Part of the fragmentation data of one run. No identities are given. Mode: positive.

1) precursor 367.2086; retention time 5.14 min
205.120,91 223.074,55 249.105,113 365.135,999 365.200,96 365.235,99 365.268,77 365.287,76 365.312,69 367.213,663

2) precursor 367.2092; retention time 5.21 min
195.069,66 195.100,191 211.095,85 223.098,113 255.166,60 267.166,57 349.224,63 365.136,999 365.189,274 365.283,145

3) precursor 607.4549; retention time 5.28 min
195.138,245 213.145,218 277.213,508 278.221,100 279.230,341 293.212,114 295.225,999 296.230,261 297.243,238 489.360,115

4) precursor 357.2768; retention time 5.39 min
163.069,100 181.126,82 189.162,116 191.066,99 229.188,80 320.252,96 321.254,90 339.271,116 355.269,131 357.275,999

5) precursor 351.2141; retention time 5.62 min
207.102,295 233.073,390 237.104,211 239.128,213 251.098,177 261.225,180 293.215,238 349.170,372 349.200,999 351.211,879

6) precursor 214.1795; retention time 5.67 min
88.109,271 99.079,999 100.083,260 107.084,316 131.088,305 133.099,333 158.159,384 173.154,248 180.127,299 195.142,378

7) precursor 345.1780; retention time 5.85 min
105.019,106 105.032,225 125.100,105 149.130,158 163.040,109 163.076,401 164.077,130 228.145,97 289.119,124 345.176,999

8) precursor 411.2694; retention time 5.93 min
169.047,310 183.060,48 188.029,35 224.194,142 241.101,142 255.120,83 281.134,124 295.152,118 393.255,36 411.270,999

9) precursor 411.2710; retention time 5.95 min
169.045,113 188.033,76 229.148,102 240.196,99 241.160,67 281.136,72 393.261,120 394.257,67 409.257,73 411.270,999

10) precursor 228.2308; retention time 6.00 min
109.100,173 110.109,83 123.083,79 151.117,68 191.111,103 197.065,114 209.146,124 210.168,90 211.101,74 228.232,999

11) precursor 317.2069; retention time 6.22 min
95.087,29 105.037,25 149.015,25 149.059,246 150.061,102 181.163,16 244.193,17 280.787,14 281.252,27 317.206,999

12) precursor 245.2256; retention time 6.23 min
119.084,481 123.109,518 124.088,691 127.101,753 135.112,629 147.119,999 150.136,728 161.143,654 190.173,506 202.136,691

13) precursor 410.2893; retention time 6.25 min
95.088,148 102.053,241 130.050,567 148.060,999 263.241,299 277.226,117 392.272,108 392.302,107 408.299,99 410.285,620

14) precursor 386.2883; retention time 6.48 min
84.043,49 102.057,217 103.054,35 130.050,797 148.059,999 149.057,91 239.232,162 368.228,36 368.282,91 386.285,615

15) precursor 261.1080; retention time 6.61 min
135.117,54 137.140,65 151.144,36 159.119,41 177.124,62 187.158,43 189.162,56 191.151,50 243.201,108 261.112,999

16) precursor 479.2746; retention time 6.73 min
193.064,137 200.995,221 219.005,963 275.069,120 293.072,157 349.144,214 405.204,250 423.206,248 465.376,400 479.277,999

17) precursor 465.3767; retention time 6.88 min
89.060,286 133.086,579 177.112,321 277.214,178 283.176,978 284.178,197 295.225,198 315.289,182 463.321,184 465.370,999

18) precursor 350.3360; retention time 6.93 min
89.057,26 133.087,23 147.122,25 151.100,68 226.219,27 304.229,26 333.295,76 334.308,23 348.265,93 350.339,999

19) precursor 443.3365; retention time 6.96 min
123.115,16 128.105,20 182.083,17 315.096,41 364.265,16 389.165,31 441.267,19 441.330,37 441.366,26 443.335,999

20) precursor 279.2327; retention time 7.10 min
95.073,477 97.104,827 109.105,896 123.120,878 137.130,505 173.098,500 179.144,557 261.221,999 277.166,448 277.212,873

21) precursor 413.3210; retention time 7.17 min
102.056,81 130.049,96 148.062,80 177.126,105 189.107,104 277.216,239 293.207,78 295.225,86 411.338,110 413.323,999

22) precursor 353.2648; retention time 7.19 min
121.099,23 161.135,23 221.119,63 222.116,32 333.225,21 333.253,19 333.298,22 336.321,50 351.247,79 353.266,999

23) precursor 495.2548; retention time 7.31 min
211.061,137 211.101,170 385.142,322 441.199,250 479.330,158 479.384,200 492.342,168 492.376,134 493.340,208 495.252,999

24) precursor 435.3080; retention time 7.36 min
133.077,155 175.144,178 263.237,279 278.210,185 319.218,188 389.317,190 417.329,341 433.258,204 433.293,277 435.305,999

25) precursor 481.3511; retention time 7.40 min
189.114,196 202.143,149 221.106,161 277.218,149 298.275,189 325.197,143 479.190,151 479.258,233 479.334,305 481.353,999

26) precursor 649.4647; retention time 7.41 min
207.096,856 234.122,331 251.123,454 281.135,553 319.222,250 337.102,707 338.106,190 351.211,400 647.451,401 649.465,999

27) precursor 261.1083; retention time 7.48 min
121.094,51 133.106,28 179.164,25 225.141,30 252.725,40 261.106,999

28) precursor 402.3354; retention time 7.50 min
95.088,151 121.063,999 138.055,149 138.092,336 166.085,185 207.219,210 246.219,226 257.181,169 375.330,155 400.301,326

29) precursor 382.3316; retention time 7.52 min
95.088,266 100.079,584 118.081,999 170.150,169 265.252,316 336.320,192 364.314,169 380.287,409 380.321,320 380.341,262

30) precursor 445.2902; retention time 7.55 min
167.069,82 191.109,83 259.038,67 269.213,70 301.163,102 301.213,999 302.215,335 427.369,179 443.288,112 443.335,394

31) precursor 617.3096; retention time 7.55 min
259.033,100 269.132,132 275.021,42 315.096,162 317.170,45 335.237,57 339.287,86 389.164,51 561.230,70 617.305,999

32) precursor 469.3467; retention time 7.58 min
95.088,221 154.127,288 275.204,197 277.215,188 279.234,171 293.209,999 294.206,274 298.259,286 298.276,222 467.323,201

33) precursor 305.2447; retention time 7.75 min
93.059,636 141.132,674 145.079,999 149.137,804 189.119,674 192.130,661 243.194,778 265.251,195 278.190,648 303.270,752

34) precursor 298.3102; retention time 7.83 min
81.062,217 95.086,517 183.137,386 184.141,208 251.245,345 257.241,236 265.197,233 279.231,999 280.204,236 296.298,578

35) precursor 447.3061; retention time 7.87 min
109.098,54 167.063,118 303.174,99 303.228,999 304.234,232 389.147,65 432.351,54 445.225,291 445.266,117 447.310,102

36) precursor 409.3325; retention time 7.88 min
151.078,815 177.095,751 179.110,723 243.145,694 265.171,673 279.197,694 335.264,928 407.275,694 407.350,999 409.327,963

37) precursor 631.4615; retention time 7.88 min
258.185,113 267.011,98 295.224,111 315.288,110 319.226,90 335.219,218 351.242,118 628.418,116 629.448,325 631.460,999

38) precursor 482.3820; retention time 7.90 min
93.075,999 109.100,663 168.136,574 172.168,648 186.152,671 191.181,574 202.136,962 261.195,567 295.231,551 479.390,686

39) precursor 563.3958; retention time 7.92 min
149.127,439 251.203,430 265.237,454 277.206,999 295.224,929 307.182,669 308.195,520 321.270,434 561.385,799 561.425,434

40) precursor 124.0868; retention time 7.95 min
113.965,112 124.086,999

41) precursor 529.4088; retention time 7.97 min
189.163,612 245.136,853 251.056,443 313.283,483 321.172,387 509.381,999 510.401,460 511.401,415 513.422,382 527.301,371

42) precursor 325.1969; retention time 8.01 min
97.098,54 98.105,44 113.124,39 155.174,41 265.180,53 265.253,89 283.242,42 291.191,35 309.209,37 325.197,999

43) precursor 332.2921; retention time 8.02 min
82.074,56 98.058,55 119.087,39 124.092,53 149.062,134 165.172,55 240.168,36 259.169,40 292.216,31 332.289,999

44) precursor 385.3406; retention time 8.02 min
109.110,288 133.102,278 161.135,350 215.055,284 233.232,274 367.328,687 368.347,395 383.201,274 383.332,947 385.344,999

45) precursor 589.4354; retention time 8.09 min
97.102,285 257.036,320 277.219,485 291.196,357 293.203,425 295.226,432 335.218,268 572.432,320 586.424,299 587.432,999

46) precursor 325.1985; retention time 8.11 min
100.079,41 121.088,41 128.101,45 133.066,37 133.102,48 247.184,70 293.213,39 308.219,43 323.275,55 325.194,999

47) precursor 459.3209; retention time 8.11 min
120.079,231 167.071,222 173.107,231 297.271,345 439.345,419 440.357,308 443.336,268 457.307,308 457.359,509 459.322,999

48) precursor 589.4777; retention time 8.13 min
249.113,167 278.223,138 279.196,130 291.197,280 295.231,129 296.213,133 309.187,141 335.224,175 573.468,155 587.427,999

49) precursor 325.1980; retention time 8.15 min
93.073,48 143.085,39 144.142,48 213.179,49 221.151,48 253.111,37 267.271,92 285.280,142 308.274,39 325.195,999

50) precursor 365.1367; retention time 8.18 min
93.061,576 131.094,677 157.104,559 174.147,542 235.244,660 243.214,491 261.213,762 347.313,533 363.282,999 363.369,491

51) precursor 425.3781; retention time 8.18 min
149.128,425 175.152,544 190.164,417 191.176,455 205.191,999 207.174,475 217.189,593 219.207,486 407.352,532 407.369,658

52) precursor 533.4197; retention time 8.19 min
139.085,122 161.092,128 176.064,117 224.194,147 277.199,139 279.228,183 365.227,112 531.295,120 531.364,437 533.425,999

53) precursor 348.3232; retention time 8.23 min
131.068,734 163.147,999 165.116,874 202.117,718 207.165,874 291.262,796

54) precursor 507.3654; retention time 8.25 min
93.072,59 170.116,123 195.137,40 196.172,65 228.156,94 280.235,53 323.296,142 505.355,54 505.411,49 507.365,999

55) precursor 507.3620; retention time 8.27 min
170.116,102 181.081,100 205.120,98 228.153,263 323.288,190 431.328,102 467.344,109 492.366,97 505.354,170 507.365,999

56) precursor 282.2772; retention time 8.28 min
82.065,171 109.105,231 123.120,123 147.104,135 175.150,156 185.149,140 247.217,190 263.185,137 265.248,212 282.281,999

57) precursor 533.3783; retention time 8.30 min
97.103,50 189.104,45 195.100,113 199.153,39 242.207,53 251.115,90 339.287,51 343.334,39 531.388,67 533.381,999

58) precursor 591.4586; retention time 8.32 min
277.217,999 279.232,409 280.237,304 295.221,839 296.215,310 296.246,266 297.237,308 306.198,274 589.439,931 591.457,689

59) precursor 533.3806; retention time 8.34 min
139.115,22 195.099,49 203.130,24 251.210,26 252.131,32 256.191,23 260.226,20 531.308,23 531.389,39 533.379,999

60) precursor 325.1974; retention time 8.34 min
143.115,756 185.071,671 234.220,771 256.262,999 280.225,756 284.300,728 295.233,814 306.207,771 309.198,785 323.182,657

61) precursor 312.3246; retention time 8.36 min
91.055,11 102.091,17 109.098,19 111.109,10 149.124,13 173.139,11 293.201,19 295.253,11 310.274,10 312.326,999

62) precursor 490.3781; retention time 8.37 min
114.094,128 186.147,151 208.131,249 233.120,206 233.159,157 235.166,204 266.209,126 475.319,126 487.330,149 490.380,999

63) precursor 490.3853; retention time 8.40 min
189.074,292 212.195,300 264.156,318 303.235,517 324.214,265 361.344,314 475.386,491 488.280,270 488.363,274 490.379,999

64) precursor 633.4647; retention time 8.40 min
277.212,306 319.218,274 335.225,288 337.271,411 351.257,283 613.486,336 614.492,161 615.507,195 631.475,207 633.462,999

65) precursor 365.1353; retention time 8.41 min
93.071,57 109.104,56 147.098,44 207.128,58 263.240,52 279.238,50 299.803,47 330.335,69 363.284,62 365.132,999

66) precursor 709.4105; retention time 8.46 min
168.142,93 209.121,101 297.235,88 298.266,104 329.197,79 447.223,81 579.276,90 651.338,134 707.396,999 707.517,253

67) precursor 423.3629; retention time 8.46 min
97.103,480 121.097,423 133.107,442 142.116,435 228.173,525 313.236,423 324.324,429 325.249,679 408.309,448 421.350,999

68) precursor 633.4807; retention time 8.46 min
213.115,194 238.118,205 339.275,396 351.253,435 353.266,165 613.472,226 615.489,354 616.484,314 631.454,317 633.487,999

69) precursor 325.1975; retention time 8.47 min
91.041,82 153.159,80 179.107,66 213.074,61 239.139,65 253.231,73 256.229,76 285.271,76 323.302,76 325.194,999

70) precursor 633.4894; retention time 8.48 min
207.100,411 237.110,465 263.221,514 277.215,448 339.290,924 351.223,448 351.257,789 353.265,682 615.490,999 631.478,838

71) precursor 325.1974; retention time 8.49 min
88.114,97 99.073,77 163.120,90 231.137,132 256.257,84 307.210,35 308.260,55 315.878,48 323.296,47 325.196,999

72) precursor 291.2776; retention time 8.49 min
95.048,48 109.074,82 119.083,18 121.052,55 135.082,56 167.112,56 177.123,35 273.177,30 276.258,26 291.277,999

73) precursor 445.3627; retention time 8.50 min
97.103,356 165.089,266 167.067,214 191.108,312 205.121,185 401.317,190 427.354,668 428.347,309 443.341,180 445.360,999

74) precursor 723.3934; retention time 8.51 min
275.186,60 295.231,67 439.289,69 481.130,57 593.321,57 667.335,137 668.333,71 720.521,61 721.535,112 723.389,999

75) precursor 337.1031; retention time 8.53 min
97.064,42 248.169,40 259.201,36 268.244,34 268.272,32 302.184,47 319.302,31 321.314,100 335.231,32 337.100,999

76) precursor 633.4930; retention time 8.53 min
251.242,260 279.230,199 337.270,494 339.285,323 353.267,402 615.494,999 616.502,414 617.501,238 631.439,309 631.500,223

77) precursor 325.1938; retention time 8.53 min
139.108,72 171.116,112 171.133,96 186.184,75 200.193,72 238.171,81 305.223,82 306.201,120 307.216,75 325.194,999

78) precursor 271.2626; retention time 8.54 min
91.060,77 103.072,77 111.082,110 125.090,92 131.115,65 201.193,64 271.264,999

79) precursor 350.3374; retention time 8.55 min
88.114,53 128.072,45 168.135,72 221.222,47 265.253,54 281.197,46 331.246,30 333.292,87 348.175,38 350.339,999

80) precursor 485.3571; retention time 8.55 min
113.081,92 167.091,81 182.150,105 211.182,88 229.140,95 439.329,83 483.265,97 483.321,427 483.401,79 485.351,999

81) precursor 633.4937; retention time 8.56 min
183.141,189 263.228,181 337.281,474 339.283,250 353.271,395 615.490,999 616.492,447 617.511,190 631.439,329 631.487,245

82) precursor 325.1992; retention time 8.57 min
102.097,557 167.068,430 187.129,732 227.198,708 247.171,348 269.130,999 298.143,581 308.322,453 323.296,360 323.333,430

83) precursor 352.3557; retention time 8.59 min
91.056,72 132.091,98 198.154,92 210.227,97 332.226,73 333.368,80 334.310,90 350.308,73 350.349,246 352.357,999

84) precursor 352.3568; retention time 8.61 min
97.066,101 169.089,65 205.154,61 212.202,74 226.214,66 240.046,65 268.290,70 333.314,82 350.348,264 352.357,999

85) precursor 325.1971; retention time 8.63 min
88.074,58 150.856,47 186.192,53 212.235,49 256.263,67 269.091,49 290.163,58 307.247,70 323.300,43 325.196,999

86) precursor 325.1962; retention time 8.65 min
111.081,941 139.110,779 225.150,999 233.208,911 249.222,690 271.172,705 273.184,720 279.162,867 286.273,779 323.314,941

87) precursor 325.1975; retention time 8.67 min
167.147,97 187.146,55 199.165,61 207.175,93 285.281,73 309.200,62 309.246,58 323.190,66 323.310,63 325.198,999

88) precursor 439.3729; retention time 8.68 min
95.084,226 157.125,329 203.182,204 298.275,538 403.358,231 404.354,216 421.317,241 421.367,999 422.370,439 437.267,223

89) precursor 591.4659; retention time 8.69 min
293.204,218 297.204,212 297.243,234 309.199,253 335.217,348 588.451,231 589.399,290 589.444,350 589.474,318 591.472,999

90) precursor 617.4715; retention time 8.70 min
175.137,108 195.099,156 261.222,102 319.226,143 323.251,95 333.202,115 335.208,193 615.401,239 615.460,618 617.473,999

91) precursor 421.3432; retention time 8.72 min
97.061,195 173.128,391 180.990,260 191.189,247 217.159,999 218.165,397 312.113,247 324.322,208 419.302,250 421.341,733

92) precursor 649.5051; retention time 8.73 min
293.217,223 337.111,207 353.275,350 433.317,256 631.506,328 646.478,304 646.535,331 647.434,282 647.501,445 649.506,999

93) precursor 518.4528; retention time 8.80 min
107.015,116 124.087,180 135.098,102 198.132,111 233.113,278 236.205,153 402.375,387 403.366,191 420.372,156 518.451,999

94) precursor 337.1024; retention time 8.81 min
96.092,64 129.101,44 163.074,35 303.294,35 309.332,34 318.205,24 321.318,81 335.221,33 335.321,55 337.099,999

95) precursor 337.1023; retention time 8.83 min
95.087,36 96.853,48 97.103,42 229.039,38 229.159,10 266.212,32 321.309,71 335.174,69 335.281,30 337.100,999

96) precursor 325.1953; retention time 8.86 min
95.060,67 119.087,54 149.130,103 224.233,73 236.244,45 260.145,60 273.254,42 279.201,54 307.228,84 325.197,999

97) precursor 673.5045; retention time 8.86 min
167.104,57 184.071,91 335.199,88 337.271,70 394.279,69 670.442,66 671.362,57 671.448,112 671.496,170 673.500,999

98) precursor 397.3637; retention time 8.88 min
95.086,107 109.104,158 169.148,75 187.112,71 291.290,86 296.291,82 309.309,999 310.250,78 310.313,324 311.339,83

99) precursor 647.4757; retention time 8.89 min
108.085,390 193.123,381 277.192,516 307.152,404 335.223,367 339.291,734 363.207,362 629.465,409 645.482,999 645.539,492

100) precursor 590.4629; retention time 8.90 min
159.119,431 192.106,458 192.135,787 208.126,725 210.151,673 277.217,486 290.212,999 293.210,490 308.203,584 572.492,548

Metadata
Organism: Homo sapiens
Instrument: maXis
Clinical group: deceased
Method: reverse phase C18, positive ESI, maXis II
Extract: 80% methanol
Material: skin swab
Treatment: decomposition of donor body outdoors
Dataset: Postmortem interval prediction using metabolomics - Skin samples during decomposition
